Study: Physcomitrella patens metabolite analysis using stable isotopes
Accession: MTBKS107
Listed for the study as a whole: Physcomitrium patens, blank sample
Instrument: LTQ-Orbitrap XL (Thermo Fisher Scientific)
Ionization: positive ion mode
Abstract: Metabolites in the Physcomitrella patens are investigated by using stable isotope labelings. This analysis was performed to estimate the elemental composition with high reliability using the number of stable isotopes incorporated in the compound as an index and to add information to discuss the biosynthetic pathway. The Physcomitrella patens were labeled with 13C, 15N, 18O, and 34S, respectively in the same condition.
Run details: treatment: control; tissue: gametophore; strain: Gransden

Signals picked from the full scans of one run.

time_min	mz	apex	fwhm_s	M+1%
38.12	346.332	5.3e4	14	19
38.12	311.185	2.5e4	14	-
38.12	295.227	1.8e4	214	-
38.17	316.285	1.6e4	17	-
38.21	518.324	7.2e4	28	29
38.26	524.371	1.6e4	42	28
38.36	696.417	1.2e5	14	38
38.36	679.390	1.1e5	14	36
38.36	661.379	4.4e4	14	36
38.36	307.206	2.7e4	14	27
38.36	499.327	2.3e4	14	-
38.45	850.761	6.4e4	50	-
38.45	703.390	2.5e4	14	-
38.45	542.324	1.8e4	14	-
38.50	720.417	3.0e4	14	45
38.54	264.217	2.0e4	17	-
38.59	851.011	7.7e4	42	9
38.64	851.262	5.8e4	47	-
38.64	850.510	3.7e4	42	74
38.64	494.324	2.1e4	16	28
38.68	599.410	2.7e4	42	50
38.68	358.332	2.0e4	14	-
38.73	344.316	2.4e4	19	-
38.82	223.096	1.8e4	16	-
39.00	327.008	2.1e4	20	-
39.00	329.005	2.1e4	20	-
39.05	1160.636	1.5e5	31	33
39.05	1160.385	9.5e4	31	161
39.05	1161.137	9.1e4	31	20
39.05	1160.134	4.5e4	25	-
39.05	316.285	2.0e4	14	-
39.05	1172.632	2.0e4	25	-
39.05	1172.381	1.9e4	25	112
39.10	720.417	4.8e4	14	42
39.10	703.390	2.2e4	14	43
39.14	696.416	5.6e4	11	38
39.14	679.390	3.0e4	14	-
39.14	517.337	2.1e4	11	-
39.19	506.332	4.1e4	14	25
39.19	471.295	3.4e4	14	25
